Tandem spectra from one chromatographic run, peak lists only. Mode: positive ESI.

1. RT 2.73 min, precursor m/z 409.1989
391.196 100%; 407.190 92%; 392.201 19%; 105.037 10%; 149.062 9%

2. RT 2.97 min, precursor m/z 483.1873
483.185 100%; 137.061 13%; 249.065 9%; 231.054 8%; 307.117 8%; 271.101 6%; 297.116 6%; 285.112 5%; 309.124 5%; 481.230 4%

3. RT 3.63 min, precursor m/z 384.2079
384.208 100%; 249.105 20%; 245.071 17%; 89.061 15%; 181.047 14%; 133.085 11%

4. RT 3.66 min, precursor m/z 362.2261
163.076 100%; 345.182 96%; 105.033 61%; 233.094 33%; 346.184 29%; 167.072 21%; 257.111 16%; 181.049 16%; 289.153 16%

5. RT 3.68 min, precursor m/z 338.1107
338.108 100%; 321.218 74%; 336.202 71%; 318.201 67%; 170.057 44%; 319.211 40%; 169.053 36%; 197.013 35%; 335.186 32%; 290.216 30%

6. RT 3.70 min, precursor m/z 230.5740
105.034 100%; 215.024 95%; 197.015 66%; 149.060 65%; 179.003 34%; 160.993 12%; 106.038 11%; 95.049 10%; 216.031 9%; 163.028 8%

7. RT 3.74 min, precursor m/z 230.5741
105.034 100%; 215.025 80%; 197.015 58%; 149.061 53%; 179.004 28%; 160.991 15%; 150.063 14%; 95.049 13%; 106.036 9%; 198.021 6%

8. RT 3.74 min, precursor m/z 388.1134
181.050 100%; 215.025 62%; 285.066 33%; 197.013 27%; 105.034 25%; 149.060 18%; 153.055 16%; 179.003 16%; 267.058 16%; 282.086 14%

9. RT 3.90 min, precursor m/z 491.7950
133.087 100%; 489.268 65%; 89.061 42%; 303.140 38%; 285.066 37%; 233.080 27%; 490.276 25%; 144.079 20%; 334.085 20%; 315.237 18%

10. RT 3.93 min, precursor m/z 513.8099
89.061 100%; 177.112 87%; 133.086 83%; 135.118 78%; 144.078 71%; 305.143 66%; 193.162 63%; 211.169 60%; 137.098 56%; 277.100 44%

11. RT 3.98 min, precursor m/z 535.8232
337.105 100%; 533.300 50%; 133.090 38%; 277.097 38%; 347.172 37%; 333.062 34%; 144.077 31%; 534.294 28%; 89.061 25%; 177.114 24%

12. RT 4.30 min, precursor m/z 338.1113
338.114 100%; 336.189 91%; 179.003 45%; 163.077 33%; 335.192 27%; 109.104 24%

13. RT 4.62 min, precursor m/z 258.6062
105.034 100%; 215.024 79%; 163.077 63%; 197.014 61%; 179.004 35%; 160.992 12%; 106.039 9%; 233.035 8%; 95.049 7%; 198.019 7%

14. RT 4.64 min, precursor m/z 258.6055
105.034 100%; 215.024 52%; 163.077 41%; 197.016 32%; 179.004 16%; 106.037 9%; 160.993 9%; 164.081 8%; 95.049 5%; 151.032 5%

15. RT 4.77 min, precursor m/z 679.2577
365.140 100%; 337.109 53%; 366.146 22%; 353.236 16%; 338.113 11%; 387.210 10%; 369.196 6%; 351.221 5%; 367.145 3%

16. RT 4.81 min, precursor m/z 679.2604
365.140 100%; 337.108 48%; 366.142 18%; 338.112 11%; 471.196 8%; 367.153 4%

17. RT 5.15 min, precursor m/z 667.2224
353.104 100%; 337.109 58%; 354.106 23%; 338.112 17%; 351.224 9%; 622.036 9%; 353.232 8%; 371.179 7%; 665.408 4%; 352.213 4%

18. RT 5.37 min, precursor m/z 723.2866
409.167 100%; 410.171 25%; 337.110 14%; 411.173 4%; 335.224 3%

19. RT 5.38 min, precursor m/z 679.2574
365.140 100%; 337.107 47%; 366.144 23%; 338.111 11%; 409.166 9%; 367.149 6%; 335.226 3%; 383.181 3%

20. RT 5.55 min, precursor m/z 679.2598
365.141 100%; 337.109 53%; 366.145 24%; 385.192 15%; 338.115 12%; 351.218 6%; 367.147 4%; 677.454 4%; 677.416 3%

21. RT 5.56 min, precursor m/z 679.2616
365.141 100%; 337.109 51%; 366.144 18%; 338.114 12%; 385.191 8%; 351.218 7%; 367.149 4%; 409.168 4%; 367.179 4%; 363.216 3%

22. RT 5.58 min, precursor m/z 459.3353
459.336 100%; 457.315 10%; 457.259 3%; 263.087 3%; 121.100 3%; 389.226 3%

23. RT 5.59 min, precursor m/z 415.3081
415.309 100%; 413.294 10%; 149.061 7%; 229.081 6%; 259.094 6%; 189.117 5%

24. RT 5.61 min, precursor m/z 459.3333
459.335 100%; 457.320 13%; 457.274 4%

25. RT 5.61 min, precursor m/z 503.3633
503.362 100%; 501.346 16%; 149.063 4%; 317.176 3%; 163.080 3%

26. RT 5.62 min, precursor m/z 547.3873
547.391 100%; 337.109 74%; 338.112 18%; 233.081 14%; 545.370 12%; 545.332 10%; 387.240 8%; 171.104 7%; 217.144 6%; 125.099 5%

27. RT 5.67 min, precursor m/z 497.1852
497.186 100%; 381.100 27%; 233.081 19%; 495.286 7%; 382.106 7%; 133.083 4%; 223.137 4%; 163.077 3%; 137.063 3%; 149.099 3%

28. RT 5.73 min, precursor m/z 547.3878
547.386 100%; 337.111 79%; 545.364 23%; 338.111 20%; 233.081 11%; 545.283 5%; 337.058 4%; 337.239 4%; 261.111 3%; 125.098 3%

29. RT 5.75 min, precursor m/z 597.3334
597.332 100%; 595.352 37%; 409.225 29%; 437.226 9%; 337.115 9%; 227.132 8%; 125.098 6%; 189.116 6%; 407.258 5%; 338.114 5%

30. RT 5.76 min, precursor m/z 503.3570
503.363 100%; 501.349 25%; 317.180 12%; 399.159 7%; 435.180 6%; 417.166 5%; 501.259 5%; 123.116 3%

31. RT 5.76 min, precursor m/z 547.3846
547.387 100%; 337.110 84%; 545.369 24%; 338.114 16%; 233.082 14%; 335.221 4%; 545.282 3%; 333.162 3%; 371.209 3%

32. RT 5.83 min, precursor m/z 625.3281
622.036 100%; 625.327 38%; 623.040 28%; 540.015 11%; 437.220 10%; 477.995 4%; 558.025 3%

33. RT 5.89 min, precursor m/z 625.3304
622.037 100%; 623.039 27%; 540.011 11%; 625.328 10%; 477.998 4%; 558.025 4%

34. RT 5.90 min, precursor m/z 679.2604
365.141 100%; 337.109 42%; 366.143 21%; 677.450 12%; 338.112 9%; 365.237 9%; 367.209 7%; 337.239 6%; 365.196 5%; 367.173 5%

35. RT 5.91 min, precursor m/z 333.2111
149.062 100%; 105.035 23%; 150.065 12%; 333.208 11%; 106.039 4%; 247.090 3%

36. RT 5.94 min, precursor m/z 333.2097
149.062 100%; 105.034 29%; 150.063 15%; 331.193 6%; 247.088 4%; 215.025 4%; 106.039 3%; 333.205 3%

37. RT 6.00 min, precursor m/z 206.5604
197.015 100%; 105.036 92%; 179.005 66%; 77.039 35%; 160.993 26%; 150.986 22%; 95.049 21%; 168.995 10%; 117.001 10%; 198.019 8%

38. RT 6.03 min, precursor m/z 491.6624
334.101 100%; 149.062 53%; 105.035 31%; 475.114 27%; 335.104 12%; 371.086 11%; 215.025 11%; 389.097 9%; 285.069 8%; 476.116 7%

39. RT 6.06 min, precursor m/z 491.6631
334.102 100%; 149.061 50%; 105.035 28%; 475.114 27%; 335.104 13%; 371.087 11%; 215.026 10%; 285.069 8%; 389.097 7%; 476.118 6%

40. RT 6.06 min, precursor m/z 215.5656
197.016 100%; 105.036 82%; 179.005 71%; 160.993 20%; 95.051 18%; 77.039 12%; 106.039 11%; 184.007 11%

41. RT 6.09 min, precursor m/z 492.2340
334.101 100%; 149.062 54%; 105.034 27%; 475.113 23%; 373.233 18%; 335.104 14%; 326.169 13%; 355.219 12%; 371.087 12%; 389.096 10%

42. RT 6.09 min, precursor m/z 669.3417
373.232 100%; 391.242 35%; 374.235 18%; 669.339 13%; 355.221 11%; 392.245 5%; 353.084 4%; 371.216 3%

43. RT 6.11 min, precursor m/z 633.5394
149.061 100%; 281.252 32%; 299.263 20%; 263.241 16%; 245.229 10%; 150.066 8%; 282.256 7%; 337.110 6%; 300.266 5%; 155.146 5%

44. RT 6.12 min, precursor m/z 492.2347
334.101 100%; 149.062 53%; 105.034 29%; 475.115 23%; 335.104 10%; 371.088 10%; 389.097 10%; 285.070 8%; 215.025 8%; 476.117 7%

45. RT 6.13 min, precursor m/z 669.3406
373.232 100%; 391.242 31%; 374.236 16%; 669.340 14%; 355.221 12%; 371.217 9%; 392.244 6%; 353.083 5%; 375.239 4%; 356.226 3%

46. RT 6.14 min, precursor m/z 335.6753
149.062 100%; 105.035 69%; 215.026 49%; 150.065 44%; 197.015 33%; 179.004 12%; 106.038 12%; 285.070 8%; 267.058 8%; 160.993 7%

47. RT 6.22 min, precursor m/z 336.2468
149.062 100%; 261.107 97%; 247.091 77%; 217.080 66%; 105.034 57%; 229.079 57%; 243.093 50%; 231.097 39%; 325.207 39%; 215.024 38%

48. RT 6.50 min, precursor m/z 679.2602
365.142 100%; 337.110 53%; 366.145 24%; 338.113 11%; 677.361 5%; 677.445 5%; 335.227 3%; 337.239 3%; 367.151 3%

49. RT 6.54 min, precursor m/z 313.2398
149.062 100%; 105.034 30%; 313.239 20%; 150.064 8%; 125.061 4%; 106.038 4%; 111.046 4%

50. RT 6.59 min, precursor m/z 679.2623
337.110 100%; 365.141 67%; 338.114 20%; 366.144 14%; 335.226 3%

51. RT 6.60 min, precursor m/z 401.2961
401.294 100%; 159.077 13%; 113.072 6%; 147.121 5%; 399.300 5%; 383.295 4%; 149.062 4%; 105.037 4%; 135.120 4%; 215.028 4%

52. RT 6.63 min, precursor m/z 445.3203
445.321 100%; 443.305 20%; 437.196 9%; 407.276 6%; 419.181 5%

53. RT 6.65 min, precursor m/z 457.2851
457.285 100%; 159.121 2%; 109.102 2%; 454.282 1%; 107.089 1%

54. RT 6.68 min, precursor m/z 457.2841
457.285 100%; 454.200 3%; 105.035 3%; 455.311 3%; 133.102 3%; 163.152 3%

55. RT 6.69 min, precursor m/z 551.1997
149.062 100%; 105.035 11%; 150.064 9%; 548.391 8%; 193.087 7%; 549.348 5%

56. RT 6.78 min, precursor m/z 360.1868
163.078 100%; 105.034 79%; 164.082 10%; 215.026 5%; 106.037 5%; 197.018 4%

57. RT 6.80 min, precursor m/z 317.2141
149.062 100%; 105.034 23%; 150.064 10%

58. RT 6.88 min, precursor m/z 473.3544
473.352 100%; 471.336 23%; 337.208 2%; 405.163 2%; 399.119 2%

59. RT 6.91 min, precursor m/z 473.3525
473.352 100%; 471.336 11%; 429.349 1%; 163.080 1%; 405.186 1%; 133.103 1%; 89.061 1%

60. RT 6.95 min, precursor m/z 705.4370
705.434 100%; 365.143 60%; 366.145 12%; 337.212 10%; 133.087 8%; 702.425 6%; 247.210 6%; 177.116 5%; 702.931 5%; 144.080 4%

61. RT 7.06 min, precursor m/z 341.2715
341.271 100%; 163.076 29%; 105.034 22%; 339.225 3%; 251.092 2%

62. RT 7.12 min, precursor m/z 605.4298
605.431 100%; 319.232 3%; 603.385 3%; 602.219 2%; 371.213 2%; 133.088 1%; 602.364 1%; 309.243 1%; 177.113 1%; 307.229 1%

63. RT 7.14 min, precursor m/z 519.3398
517.378 100%; 519.339 57%; 516.330 6%; 516.832 4%

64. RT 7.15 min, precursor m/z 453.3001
453.299 100%; 450.291 31%; 450.791 25%; 133.087 10%; 451.303 10%; 241.217 9%; 89.060 8%; 275.116 4%; 371.215 4%; 177.117 3%

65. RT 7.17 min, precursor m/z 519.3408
519.340 100%; 517.378 65%; 516.330 10%; 516.831 7%; 133.088 5%; 89.060 2%

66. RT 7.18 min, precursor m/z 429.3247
429.325 100%; 89.060 3%; 406.260 3%; 251.083 2%; 233.073 2%; 133.087 2%; 353.204 2%; 369.177 2%; 207.051 2%; 321.126 2%

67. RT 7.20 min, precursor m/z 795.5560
795.555 100%; 793.541 2%

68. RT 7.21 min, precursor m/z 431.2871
429.325 100%; 428.278 31%; 431.287 30%; 428.779 27%; 89.060 4%; 251.084 4%; 133.085 3%; 207.054 3%; 406.257 3%

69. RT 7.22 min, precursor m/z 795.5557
795.556 100%; 793.540 2%; 133.087 1%

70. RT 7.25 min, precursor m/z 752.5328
752.533 100%; 749.515 2%

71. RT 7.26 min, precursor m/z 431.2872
429.325 100%; 431.286 40%; 428.279 39%; 428.779 38%; 133.087 9%; 89.060 6%; 406.263 6%; 251.086 4%; 233.071 4%; 207.056 3%

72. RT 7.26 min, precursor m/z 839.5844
839.583 100%; 837.561 1%; 133.088 1%; 836.636 1%; 177.115 1%

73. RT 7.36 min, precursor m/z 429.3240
429.325 100%; 251.082 2%; 133.086 2%; 89.060 2%; 406.265 2%; 207.058 1%; 277.101 1%; 233.073 1%; 196.089 1%; 102.069 1%

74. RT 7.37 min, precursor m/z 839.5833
839.583 100%; 133.088 1%

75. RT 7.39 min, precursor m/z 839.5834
839.583 100%; 836.630 1%; 133.087 1%

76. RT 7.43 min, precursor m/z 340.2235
340.224 100%; 251.085 22%; 207.058 20%; 277.102 18%; 318.211 15%; 233.074 14%; 105.034 13%; 163.077 9%; 181.040 8%; 249.121 8%

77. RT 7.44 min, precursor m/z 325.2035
325.204 100%; 269.140 13%; 207.019 12%; 116.987 6%; 207.057 5%; 251.044 5%

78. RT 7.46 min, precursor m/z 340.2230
340.224 100%; 298.277 28%; 207.057 26%; 251.084 22%; 277.101 21%; 233.073 14%; 280.270 14%; 105.035 12%; 318.214 11%; 163.076 10%

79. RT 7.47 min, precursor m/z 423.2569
180.992 100%; 152.997 45%; 162.981 32%; 199.003 16%; 134.985 9%; 89.061 7%; 133.087 6%; 237.055 5%; 181.995 4%

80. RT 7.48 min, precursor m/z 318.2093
318.209 100%; 251.086 47%; 207.057 47%; 277.099 39%; 233.073 25%; 149.061 24%; 163.031 21%; 227.108 18%; 161.068 17%; 105.035 15%

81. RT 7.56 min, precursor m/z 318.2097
318.210 100%; 251.084 40%; 207.056 24%; 149.061 23%; 277.100 20%; 150.065 18%; 161.068 14%; 233.072 13%; 181.042 12%; 183.081 12%

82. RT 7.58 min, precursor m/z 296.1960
296.196 100%; 207.057 58%; 251.083 44%; 233.072 41%; 277.100 35%; 183.080 32%; 161.068 31%; 189.046 21%; 205.096 21%; 163.028 18%

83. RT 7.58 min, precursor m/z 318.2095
318.209 100%; 251.082 39%; 150.065 28%; 149.060 28%; 207.057 24%; 277.100 21%; 181.040 19%; 227.105 19%; 163.030 15%; 161.067 14%

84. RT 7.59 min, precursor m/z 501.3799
501.379 100%; 443.338 5%; 499.368 3%; 444.343 2%; 274.183 1%; 433.204 1%; 459.310 1%; 319.140 1%; 251.083 1%

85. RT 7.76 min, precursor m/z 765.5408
765.542 100%; 337.111 1%; 763.519 1%; 762.502 1%; 449.260 1%

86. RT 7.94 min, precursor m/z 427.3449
427.340 100%; 381.313 5%; 425.335 4%; 171.118 4%

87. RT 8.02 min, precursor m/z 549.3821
549.381 100%; 546.413 24%; 337.108 6%; 547.417 5%; 547.369 5%; 545.411 1%

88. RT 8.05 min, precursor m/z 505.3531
505.354 100%; 502.385 17%; 503.384 7%; 337.166 2%; 156.075 2%; 503.297 1%

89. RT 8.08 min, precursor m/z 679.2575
365.139 100%; 677.485 58%; 337.109 49%; 366.144 19%; 338.113 13%

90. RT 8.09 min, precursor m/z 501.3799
501.381 100%; 499.342 1%

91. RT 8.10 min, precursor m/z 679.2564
365.139 100%; 677.486 63%; 337.107 51%; 366.144 24%; 338.111 14%; 367.142 4%

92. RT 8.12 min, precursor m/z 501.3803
501.380 100%; 499.363 2%

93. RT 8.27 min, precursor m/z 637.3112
581.247 100%; 637.310 46%; 393.090 35%; 582.250 33%; 525.184 29%; 337.027 23%; 526.189 8%; 583.253 6%; 394.094 5%; 147.118 5%

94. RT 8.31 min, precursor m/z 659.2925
659.294 100%; 657.460 22%; 639.316 1%; 136.061 1%; 581.244 1%

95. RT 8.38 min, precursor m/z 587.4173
587.418 100%; 585.432 18%; 584.420 4%; 337.112 4%; 558.025 3%

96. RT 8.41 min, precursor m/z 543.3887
543.391 100%; 541.413 18%; 337.105 9%; 541.369 9%; 540.399 4%

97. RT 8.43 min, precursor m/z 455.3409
455.338 100%; 453.337 18%; 437.344 17%; 407.333 7%; 149.060 4%; 452.341 4%; 438.349 4%; 395.337 4%; 419.335 4%; 435.324 4%

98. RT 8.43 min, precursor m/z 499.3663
499.364 100%; 497.383 17%

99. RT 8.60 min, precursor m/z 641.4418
641.437 100%; 325.204 9%; 337.105 7%; 639.415 6%; 305.155 5%; 638.415 5%; 175.134 4%

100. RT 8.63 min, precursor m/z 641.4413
641.438 100%; 325.202 12%; 639.425 7%; 639.474 5%; 305.169 4%; 337.101 3%; 638.395 3%

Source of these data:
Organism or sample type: Homo sapiens
Mass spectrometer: maXis
Preparation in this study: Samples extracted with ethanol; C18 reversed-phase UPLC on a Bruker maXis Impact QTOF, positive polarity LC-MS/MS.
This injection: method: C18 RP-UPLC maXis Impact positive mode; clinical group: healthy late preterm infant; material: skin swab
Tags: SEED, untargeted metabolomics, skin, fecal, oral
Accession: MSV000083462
